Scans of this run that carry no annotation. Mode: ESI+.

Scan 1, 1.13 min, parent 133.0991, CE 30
[
(70.0733,3)
(86.0965,39)
(87.0998,100)
]

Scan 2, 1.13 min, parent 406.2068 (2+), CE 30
[
(86.0601,12)
(121.0648,6)
(137.0459,100)
(138.0914,5)
(171.0764,6)
(187.1078,54)
(188.1073,5)
(197.1035,9)
(214.1308,6)
(244.1296,7)
(270.6481,4)
(357.1767,8)
(384.1978,4)
(427.2417,22)
(428.2485,4)
(455.2368,19)
(597.3112,25)
(598.3117,6)
(625.3053,42)
(626.3055,11)
]

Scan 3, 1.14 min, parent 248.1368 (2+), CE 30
[
(61.0285,44)
(69.0700,12)
(70.0652,25)
(72.0810,11)
(73.0285,25)
(84.0809,25)
(85.0285,47)
(86.0965,100)
(91.0391,61)
(97.0284,25)
(99.0918,11)
(100.0757,51)
(102.0552,13)
(120.0809,12)
(127.0386,10)
(128.0707,10)
(129.1024,18)
(130.0499,21)
(132.1017,11)
(136.0754,10)
(143.1180,24)
(145.0973,32)
(184.1104,12)
(185.0924,13)
(189.1235,25)
(202.1190,37)
(230.1394,88)
(333.2132,15)
]

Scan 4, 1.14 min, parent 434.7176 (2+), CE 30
[
(115.0868,5)
(129.1028,5)
(141.1020,9)
(155.0818,4)
(169.0974,12)
(171.0763,15)
(197.1032,10)
(204.0321,6)
(214.1297,7)
(226.1129,18)
(242.1138,5)
(244.1292,26)
(299.1594,5)
(304.0482,4)
(311.1714,5)
(313.1578,13)
(339.1674,6)
(347.6845,9)
(361.6834,12)
(362.1862,4)
(414.1960,9)
(427.2415,25)
(428.2454,5)
(455.2365,22)
(481.2542,5)
(597.3129,22)
(625.3055,100)
(626.3071,25)
]

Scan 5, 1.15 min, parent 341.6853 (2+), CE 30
[
(101.0710,44)
(115.0867,30)
(127.0867,48)
(129.0659,28)
(155.0817,27)
(175.1192,19)
(198.1240,12)
(226.1187,25)
(244.1297,7)
(244.1657,18)
(255.1444,9)
(269.1425,27)
(272.1720,10)
(277.6562,76)
(278.1577,21)
(283.1391,8)
(312.1676,10)
(329.1935,100)
(330.1968,12)
(411.2476,7)
(439.2418,33)
(440.2263,46)
(441.2271,7)
(457.2524,96)
(458.2538,20)
(554.3042,39)
(555.3078,11)
(611.3234,19)
]

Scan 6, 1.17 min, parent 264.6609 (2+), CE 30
[
(70.0652,19)
(72.0809,45)
(84.0809,6)
(86.0965,4)
(101.0710,6)
(127.0870,5)
(129.1024,100)
(130.1062,5)
(147.1129,7)
(155.0821,6)
(157.0975,10)
(200.1286,10)
(201.1234,4)
(218.1396,5)
(226.1548,9)
(228.1228,8)
(244.1658,27)
(245.1685,3)
(246.1337,11)
(301.1874,22)
(372.2248,29)
(373.2276,4)
]

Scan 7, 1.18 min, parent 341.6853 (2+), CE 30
[
(84.0809,13)
(86.0966,13)
(101.0709,12)
(127.0867,25)
(129.1023,57)
(132.1020,12)
(147.0765,15)
(155.0815,16)
(169.1337,18)
(173.0925,10)
(195.0764,32)
(197.1284,16)
(212.1024,15)
(226.1553,10)
(226.9332,9)
(244.1294,100)
(246.1825,16)
(278.1566,9)
(278.6588,12)
(280.1178,8)
(308.1126,10)
(326.1234,15)
(329.1942,9)
(330.1947,10)
(331.1944,6)
(343.1943,8)
(458.2474,8)
(459.2550,11)
]

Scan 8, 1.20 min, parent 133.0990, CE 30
[
(86.0965,38)
(87.0998,100)
]

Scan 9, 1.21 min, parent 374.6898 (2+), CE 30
[
(84.0808,20)
(86.0964,100)
(87.0999,4)
(101.1077,4)
(102.0548,6)
(129.1023,30)
(130.0862,6)
(132.1020,6)
(142.1224,8)
(147.0768,4)
(147.1129,16)
(152.1069,4)
(187.1440,9)
(203.1030,4)
(215.1389,6)
(231.0974,13)
(240.1336,5)
(241.0816,6)
(258.1444,14)
(259.0930,5)
(276.1554,12)
(360.1405,6)
(387.1882,12)
(405.1985,5)
(516.2324,7)
(534.2397,6)
(635.2866,17)
(636.2930,5)
]

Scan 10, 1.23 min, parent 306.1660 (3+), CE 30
[
(159.1125,3)
(173.1285,100)
(201.1237,16)
]

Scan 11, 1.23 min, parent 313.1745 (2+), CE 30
[
(70.0652,100)
(86.0964,6)
(101.0708,9)
(127.0868,21)
(129.0661,12)
(132.1019,6)
(133.1058,5)
(141.1024,17)
(155.0818,13)
(169.0970,9)
(175.1189,7)
(226.1181,6)
(249.1453,36)
(249.6459,10)
(255.1456,8)
(272.1727,3)
(329.1936,36)
(330.1964,5)
(383.2042,5)
(400.2307,85)
(401.2335,13)
(497.2836,14)
(498.2892,3)
(554.3026,6)
]

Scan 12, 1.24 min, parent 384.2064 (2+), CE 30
[
(84.0811,11)
(86.0601,86)
(101.0710,75)
(110.0712,10)
(129.0658,33)
(129.1025,11)
(132.1023,9)
(143.0818,28)
(156.0766,24)
(171.0764,33)
(189.0874,9)
(235.1423,22)
(244.1660,14)
(301.1873,23)
(320.1770,100)
(320.6780,25)
(372.2216,11)
(384.2079,16)
(396.1876,24)
(453.2560,15)
(469.2776,47)
(470.2840,9)
(481.2527,49)
(482.2532,12)
(526.2988,61)
(527.3011,13)
(639.3461,45)
(640.3457,10)
]

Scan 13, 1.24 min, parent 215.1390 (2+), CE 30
[
(70.0652,100)
(72.0808,6)
(169.1339,3)
(215.1391,37)
]

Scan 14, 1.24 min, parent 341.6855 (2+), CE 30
[
(101.0709,26)
(115.0868,15)
(127.0867,43)
(129.0656,22)
(155.0818,20)
(162.0760,7)
(175.1190,13)
(226.1193,11)
(255.1451,8)
(269.1420,11)
(272.1710,10)
(277.6557,23)
(278.1481,100)
(278.6500,21)
(312.1670,7)
(329.1935,75)
(330.1960,12)
(395.2036,7)
(439.2408,10)
(440.2257,39)
(441.2242,12)
(457.2524,28)
(458.2367,79)
(459.2389,15)
(554.3016,11)
(555.2922,16)
(611.3254,8)
(612.3130,8)
]

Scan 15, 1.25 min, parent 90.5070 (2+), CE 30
[
(42.0338,6)
(44.0496,100)
(70.0127,3)
(77.9989,11)
(78.5006,18)
(78.9990,12)
(87.0042,13)
(87.5057,16)
(88.0043,35)
(97.0099,3)
(113.9639,6)
(114.9658,4)
(115.9643,4)
(133.9746,5)
]

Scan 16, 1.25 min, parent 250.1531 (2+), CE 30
[
(70.0652,33)
(71.0685,4)
(72.0808,100)
(73.0844,4)
(84.0445,4)
(84.0807,5)
(86.0965,10)
(114.1029,4)
(116.0710,4)
(127.0863,9)
(129.1025,6)
(143.1179,83)
(155.0818,6)
(171.1131,9)
(175.1191,38)
(215.1136,4)
(255.1440,8)
(272.1721,7)
(295.1401,4)
(312.1668,11)
(329.1936,67)
(330.1965,10)
(401.2317,4)
(428.2635,11)
]

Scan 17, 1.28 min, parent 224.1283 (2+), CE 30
[
(58.0652,7)
(60.0445,3)
(60.0808,5)
(70.0287,1)
(70.0654,2)
(72.0808,2)
(74.0602,4)
(79.0543,2)
(84.0445,3)
(84.0809,6)
(86.0966,8)
(93.0699,6)
(121.0648,10)
(129.1023,6)
(130.0862,1)
(143.1179,3)
(147.1126,2)
(155.9748,2)
(156.9831,3)
(165.0547,34)
(170.0599,1)
(178.0864,5)
(179.1180,4)
(200.9725,4)
(207.0771,1)
(207.1136,3)
(224.1281,100)
(345.2253,1)
]

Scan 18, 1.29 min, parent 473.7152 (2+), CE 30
[
(116.0710,5)
(117.0660,4)
(127.0867,18)
(145.0613,5)
(155.0814,26)
(187.1078,100)
(188.1111,5)
(244.1295,24)
(317.1459,5)
(320.1281,5)
(416.1889,4)
(574.2551,7)
(598.2544,4)
(602.2534,11)
(616.2697,4)
(659.2784,5)
(675.3035,8)
(685.2892,5)
(688.3027,5)
(703.3057,5)
(716.2969,10)
(732.3270,23)
(733.3270,7)
(742.3113,10)
(743.3156,4)
(760.3230,55)
(761.3260,17)
(802.3716,4)
]

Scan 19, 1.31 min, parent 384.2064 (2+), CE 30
[
(84.0807,10)
(86.0601,99)
(101.0710,85)
(129.0659,37)
(129.1022,13)
(143.0816,37)
(147.1129,8)
(155.0819,5)
(171.0764,37)
(226.1554,7)
(235.1416,24)
(244.1658,18)
(301.1874,29)
(311.1733,6)
(320.1769,100)
(320.6782,32)
(339.1681,8)
(368.1907,5)
(372.2268,9)
(384.2063,24)
(396.1878,28)
(469.2769,59)
(470.2791,11)
(481.2529,16)
(526.2988,67)
(527.3023,14)
(639.3485,49)
(640.3518,16)
]

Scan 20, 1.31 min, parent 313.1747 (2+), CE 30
[
(70.0652,100)
(71.0687,3)
(72.0809,5)
(83.0728,4)
(84.0444,3)
(86.0965,4)
(101.0708,12)
(111.0679,5)
(127.0866,21)
(129.0658,11)
(141.1021,13)
(155.0815,11)
(169.0970,7)
(175.1194,6)
(211.9881,6)
(226.1182,8)
(249.1453,40)
(249.6466,9)
(255.1439,7)
(272.0092,13)
(272.1711,5)
(329.1932,34)
(330.1975,3)
(383.2059,5)
(400.2305,75)
(401.2342,16)
(497.2822,17)
(554.3052,7)
]

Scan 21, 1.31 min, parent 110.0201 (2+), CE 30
[
(68.9935,7)
(77.9988,100)
(78.5002,5)
(87.0041,87)
(87.5054,5)
(88.0043,5)
(89.5068,41)
(98.5120,25)
(99.5123,3)
(113.9637,30)
(131.9743,9)
]

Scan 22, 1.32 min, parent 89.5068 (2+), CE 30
[
(42.0339,17)
(44.0495,28)
(68.9936,9)
(77.9988,100)
(78.5001,3)
(82.9966,9)
(87.0041,73)
(87.5053,4)
(89.5066,6)
(98.5123,4)
(113.9637,51)
(131.9744,8)
]

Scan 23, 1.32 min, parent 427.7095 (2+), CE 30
[
(102.0551,21)
(124.0397,10)
(127.0868,15)
(130.0500,18)
(136.0621,10)
(141.0661,38)
(155.0813,17)
(159.0766,51)
(170.0450,17)
(175.1187,12)
(187.0718,48)
(187.1064,12)
(226.1184,15)
(244.1299,11)
(255.1458,12)
(269.1416,14)
(272.1724,13)
(277.6563,52)
(278.1559,12)
(312.1673,11)
(329.1937,62)
(440.2230,14)
(457.2521,24)
(554.3037,44)
(555.3062,11)
(611.3257,35)
(668.3485,100)
(669.3481,26)
]

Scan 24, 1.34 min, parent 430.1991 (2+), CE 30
[
(115.0869,5)
(116.0706,8)
(127.0868,18)
(129.1024,8)
(155.0814,28)
(187.0736,4)
(187.1078,100)
(188.1107,5)
(212.1033,4)
(226.1189,5)
(244.1292,23)
(329.1574,4)
(487.2251,7)
(501.2437,4)
(515.2222,14)
(572.2410,5)
(588.2740,9)
(598.2557,8)
(601.2712,4)
(616.2684,11)
(617.2802,5)
(629.2627,12)
(645.2931,26)
(646.2981,7)
(655.2700,14)
(656.2701,5)
(673.2899,62)
(674.2917,15)
]

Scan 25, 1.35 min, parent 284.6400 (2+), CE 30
[
(70.0652,100)
(72.0808,5)
(84.0446,13)
(84.0808,4)
(86.0600,9)
(86.0965,5)
(101.0712,4)
(102.0549,3)
(110.0713,4)
(116.0706,15)
(127.0865,40)
(130.0501,11)
(141.1023,18)
(147.0767,8)
(152.0567,35)
(155.0816,31)
(169.0973,17)
(171.0757,6)
(187.1082,8)
(228.0975,4)
(244.1295,13)
(268.1291,8)
(297.1552,4)
(301.1515,4)
(325.1508,20)
]

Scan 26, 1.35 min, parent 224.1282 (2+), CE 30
[
(58.0652,6)
(60.0445,3)
(60.0807,6)
(70.0288,2)
(72.0810,1)
(74.0601,2)
(84.0808,6)
(86.0964,7)
(93.0698,7)
(121.0649,8)
(129.1025,8)
(141.9349,1)
(143.1170,1)
(147.1128,1)
(155.9743,2)
(156.9827,2)
(165.0546,37)
(170.0605,2)
(173.1281,1)
(182.9619,2)
(200.9722,4)
(224.1281,100)
]

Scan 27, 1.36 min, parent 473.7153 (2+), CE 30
[
(116.0710,3)
(117.0660,5)
(127.0868,14)
(145.0614,3)
(155.0814,22)
(173.0919,3)
(187.1078,100)
(188.1111,6)
(244.1290,22)
(269.1246,4)
(345.1750,3)
(574.2595,6)
(602.2555,9)
(616.2689,3)
(659.2776,4)
(673.2910,3)
(675.3021,8)
(685.2934,5)
(703.3044,5)
(716.2980,9)
(717.3114,4)
(732.3262,18)
(733.3309,5)
(742.3148,10)
(760.3221,45)
(761.3241,11)
(802.3716,4)
(859.3907,3)
]

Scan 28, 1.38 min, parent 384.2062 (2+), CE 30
[
(84.0809,10)
(86.0600,84)
(101.0709,67)
(110.0712,5)
(129.0658,30)
(129.1021,11)
(143.0815,29)
(147.1131,6)
(155.0819,5)
(171.0765,32)
(226.1548,5)
(235.1417,18)
(244.1659,14)
(268.1302,6)
(301.1871,23)
(311.1726,6)
(320.1768,100)
(320.6777,24)
(339.1663,7)
(372.2240,7)
(396.1876,26)
(469.2777,46)
(470.2838,8)
(481.2507,13)
(526.2988,64)
(527.3018,15)
(639.3459,43)
(640.3466,11)
]

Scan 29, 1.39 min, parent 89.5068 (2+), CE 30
[
(42.0338,17)
(44.0495,14)
(68.9935,8)
(77.9988,100)
(78.5004,5)
(82.9966,17)
(87.0041,69)
(87.5057,4)
(89.5067,6)
(98.5119,4)
(113.9637,56)
(131.9741,6)
]

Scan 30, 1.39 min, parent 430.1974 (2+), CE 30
[
(127.0868,16)
(141.0660,5)
(155.0816,34)
(159.0762,10)
(173.0916,3)
(187.0720,10)
(187.1077,100)
(217.1184,5)
(226.1190,4)
(244.0944,5)
(244.1291,52)
(298.1143,4)
(339.1683,4)
(430.1932,6)
(598.2623,3)
(616.2686,3)
(645.2961,9)
(673.2896,17)
(674.2936,5)
]

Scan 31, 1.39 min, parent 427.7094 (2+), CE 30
[
(102.0551,19)
(115.0865,11)
(124.0392,13)
(127.0863,8)
(130.0499,9)
(141.0659,47)
(155.0814,9)
(159.0764,59)
(170.0449,8)
(175.1187,10)
(187.0713,43)
(226.1188,14)
(255.1430,8)
(269.1412,14)
(272.1713,11)
(277.6560,34)
(278.1565,9)
(312.1676,11)
(329.1930,57)
(330.1963,6)
(440.2273,13)
(457.2516,19)
(554.3049,40)
(555.3053,8)
(611.3262,23)
(651.3229,7)
(668.3479,100)
(669.3511,27)
]

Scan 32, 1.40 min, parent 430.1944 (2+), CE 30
[
(127.0866,17)
(129.1026,3)
(141.0659,8)
(155.0815,38)
(159.0766,11)
(173.0920,4)
(187.0753,12)
(187.1077,100)
(226.1189,5)
(244.0949,5)
(244.1290,59)
(339.1664,5)
(430.1991,4)
(645.2974,4)
(673.2932,9)
]

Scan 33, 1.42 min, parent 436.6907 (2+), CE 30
[
(101.0709,10)
(102.0551,5)
(127.0868,5)
(141.0654,9)
(155.0817,6)
(159.0765,10)
(169.0972,4)
(187.0712,10)
(189.0870,100)
(190.0900,6)
(226.1190,3)
(266.1142,6)
(309.1567,5)
(315.1306,4)
(337.1517,6)
(394.1725,3)
(401.1899,4)
(430.1975,3)
(458.1988,3)
(628.2683,20)
(629.2730,5)
]

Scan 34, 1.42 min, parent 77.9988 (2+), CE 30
[
(69.1960,38)
(80.9617,38)
(87.0040,100)
(113.9643,62)
(134.5846,44)
]

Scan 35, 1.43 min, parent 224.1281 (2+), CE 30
[
(58.0652,7)
(60.0809,5)
(70.0287,1)
(72.0808,2)
(74.0600,1)
(79.0542,2)
(84.0444,2)
(84.0808,4)
(86.0964,5)
(93.0699,8)
(121.0648,10)
(129.1023,4)
(130.0862,2)
(137.9639,1)
(138.9723,2)
(147.1127,1)
(155.9753,1)
(156.9827,3)
(165.0546,35)
(182.9616,2)
(200.9716,3)
(224.1281,100)
]

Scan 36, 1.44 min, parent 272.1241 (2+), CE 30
[
(60.0444,6)
(70.0652,100)
(72.0807,12)
(84.0444,15)
(84.0807,5)
(86.0600,14)
(86.0965,13)
(90.0550,19)
(102.0550,13)
(110.0707,8)
(124.0392,7)
(127.0868,6)
(129.1022,8)
(141.0661,19)
(143.0817,8)
(143.1179,4)
(155.0815,9)
(156.0769,6)
(159.0766,24)
(171.0764,34)
(173.0918,3)
(175.1196,12)
(187.0724,11)
(187.1074,32)
(228.0962,4)
(244.1289,6)
(255.1430,3)
(357.1401,6)
]

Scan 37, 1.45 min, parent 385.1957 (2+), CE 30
[
(86.0601,11)
(101.0711,16)
(127.0502,23)
(127.0866,12)
(129.1022,8)
(147.1124,9)
(155.0815,13)
(159.0765,30)
(173.0557,56)
(187.0713,10)
(198.0865,10)
(210.0874,10)
(216.0974,8)
(226.1550,10)
(235.1420,14)
(244.0947,7)
(244.1655,32)
(255.1091,7)
(301.1872,42)
(302.1897,7)
(320.6771,12)
(372.2236,13)
(469.2768,38)
(470.2809,10)
(526.2985,100)
(527.3019,28)
(597.3356,36)
(598.3370,11)
]

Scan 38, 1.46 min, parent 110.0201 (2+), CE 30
[
(68.9934,7)
(77.9988,100)
(78.5004,5)
(82.9966,3)
(87.0040,84)
(87.5055,4)
(88.0042,4)
(89.5067,42)
(90.0082,3)
(98.5120,26)
(113.9636,36)
(131.9742,9)
]

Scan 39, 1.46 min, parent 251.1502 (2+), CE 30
[
(60.0444,1)
(70.0654,2)
(72.0808,1)
(84.0443,1)
(84.0809,4)
(85.0840,1)
(86.0965,9)
(101.1072,1)
(110.0713,14)
(129.1027,2)
(130.0866,1)
(130.1058,1)
(136.0761,1)
(138.0658,2)
(147.1125,1)
(166.0612,13)
(175.1189,1)
(178.1341,6)
(197.1297,1)
(206.1290,1)
(223.1091,1)
(223.1553,13)
(226.9402,1)
(233.1391,1)
(234.1243,5)
(251.1503,100)
(272.1726,1)
]

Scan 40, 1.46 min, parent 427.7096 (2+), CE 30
[
(102.0549,27)
(115.0866,13)
(124.0392,15)
(127.0871,9)
(141.0658,60)
(155.0818,11)
(159.0764,77)
(175.1187,11)
(187.0714,49)
(226.1189,18)
(255.1456,10)
(269.1425,15)
(272.1721,12)
(277.6557,42)
(278.1567,13)
(312.1672,12)
(329.1935,62)
(330.1965,10)
(440.2251,14)
(457.2516,21)
(458.2484,8)
(554.3051,38)
(555.3021,14)
(611.3260,20)
(612.3250,8)
(651.3230,8)
(668.3481,100)
(669.3488,39)
]

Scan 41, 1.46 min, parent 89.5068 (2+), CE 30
[
(42.0338,18)
(44.0495,13)
(68.9935,9)
(77.9988,100)
(78.5009,5)
(82.9966,17)
(87.0041,72)
(87.5053,4)
(89.5068,7)
(98.5120,4)
(113.9637,58)
(131.9740,8)
]

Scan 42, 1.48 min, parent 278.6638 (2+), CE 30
[
(70.0652,27)
(72.0808,100)
(73.0842,4)
(84.0807,5)
(86.0965,9)
(101.0709,55)
(127.0864,6)
(129.0657,21)
(129.1022,7)
(143.1179,9)
(149.0233,6)
(155.0818,5)
(158.0925,3)
(175.1191,20)
(183.1130,3)
(215.1132,4)
(255.1461,9)
(272.1705,11)
(312.1663,12)
(329.1937,66)
(330.1966,10)
(411.2347,6)
(428.2617,36)
(429.2641,6)
]

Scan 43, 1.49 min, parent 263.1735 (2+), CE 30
[
(70.0652,54)
(72.0806,3)
(84.0444,7)
(84.0808,10)
(86.0964,100)
(87.0998,3)
(110.0714,4)
(120.0807,4)
(126.0550,7)
(129.1023,13)
(130.0860,4)
(136.0750,3)
(147.1127,12)
(157.1336,79)
(158.1367,3)
(171.0769,4)
(185.1286,5)
(195.1120,3)
(219.0647,7)
(226.1544,11)
(244.1656,55)
(245.1678,4)
(341.2188,40)
(342.2195,4)
]

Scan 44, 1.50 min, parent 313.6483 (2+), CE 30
[
(70.0651,57)
(72.0808,100)
(84.0444,17)
(86.0966,15)
(106.0500,13)
(110.0714,20)
(116.0704,11)
(118.0862,35)
(129.1023,26)
(130.0501,17)
(155.0815,7)
(167.0934,12)
(171.1126,16)
(175.1074,14)
(178.0610,12)
(181.0976,14)
(195.0894,30)
(199.1082,15)
(209.0917,12)
(224.9962,11)
(241.0273,27)
(264.1465,9)
(267.0065,37)
(285.0178,8)
(295.0011,12)
(381.1525,8)
(400.2312,12)
(509.2094,8)
]

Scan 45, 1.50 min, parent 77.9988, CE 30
[
(56.7566,76)
(57.1055,78)
(72.9372,96)
(77.9987,100)
]

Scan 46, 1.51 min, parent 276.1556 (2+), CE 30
[
(70.0652,17)
(72.0809,27)
(84.0444,7)
(84.0809,11)
(86.0603,7)
(86.0965,52)
(88.0394,13)
(113.0711,11)
(118.0864,28)
(127.0388,7)
(129.1022,20)
(131.0815,54)
(132.1019,20)
(136.0758,35)
(137.0792,9)
(143.1179,100)
(144.1022,9)
(159.0766,51)
(159.1129,11)
(171.1123,16)
(187.1077,27)
(188.1109,8)
(190.8722,7)
(205.1183,48)
(212.1282,12)
(230.1385,52)
(252.8725,10)
(258.1337,59)
]

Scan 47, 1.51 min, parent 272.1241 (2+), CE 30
[
(70.0652,100)
(72.0809,14)
(84.0442,7)
(84.0809,3)
(86.0601,14)
(86.0966,6)
(90.0551,14)
(102.0550,15)
(124.0393,7)
(127.0501,8)
(127.0867,6)
(129.1022,4)
(141.0660,20)
(143.0817,8)
(155.0814,9)
(159.0764,28)
(171.0765,31)
(175.1190,5)
(187.0726,11)
(187.1077,29)
(213.0873,4)
(226.1185,20)
(228.0979,4)
(244.1290,8)
(329.1456,3)
(357.1364,6)
]

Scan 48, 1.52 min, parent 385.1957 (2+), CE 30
[
(86.0599,21)
(101.0709,37)
(127.0502,40)
(127.0868,16)
(129.0656,16)
(129.1023,13)
(145.0612,12)
(155.0814,16)
(159.0764,28)
(173.0556,56)
(187.0719,11)
(198.0871,14)
(210.0880,10)
(226.1190,11)
(235.1429,15)
(244.1654,42)
(249.1451,13)
(255.1093,10)
(301.1873,55)
(320.6789,23)
(372.2234,12)
(469.2763,53)
(470.2788,14)
(526.2988,100)
(527.3016,31)
(597.3351,32)
(598.3389,12)
(641.3365,10)
]

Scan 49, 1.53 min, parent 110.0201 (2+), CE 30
[
(68.9934,7)
(77.9988,100)
(78.5003,5)
(87.0040,77)
(87.5054,4)
(88.0042,4)
(89.5067,43)
(90.0083,3)
(98.5120,24)
(113.9636,34)
(131.9742,9)
]

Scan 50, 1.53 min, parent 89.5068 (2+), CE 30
[
(42.0338,20)
(44.0495,14)
(68.9935,9)
(77.9988,100)
(78.5004,4)
(82.9966,14)
(87.0041,80)
(87.5051,4)
(89.5066,6)
(98.5121,4)
(113.9637,60)
(131.9746,8)
]

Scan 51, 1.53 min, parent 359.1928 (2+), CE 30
[
(84.0808,4)
(86.0601,14)
(86.0967,12)
(101.0713,5)
(127.0863,8)
(129.1028,6)
(147.0766,5)
(155.0818,21)
(157.0975,5)
(171.0768,11)
(185.0920,6)
(199.1443,3)
(203.1026,100)
(203.1271,4)
(227.1389,4)
(242.1129,10)
(246.0766,3)
(246.1086,67)
(260.1242,39)
(329.1938,3)
]

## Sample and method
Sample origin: Lacticaseibacillus casei
Instrument: Thermo Orbitrap Exploris 120
Sample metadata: material: bacterial cells; method: positive ion mode, reversed phase; time: 2 hours; dose: 1.5 mM; treatment: hydrogen peroxide oxidative stress; genotype: wild type; medium: MRS
Data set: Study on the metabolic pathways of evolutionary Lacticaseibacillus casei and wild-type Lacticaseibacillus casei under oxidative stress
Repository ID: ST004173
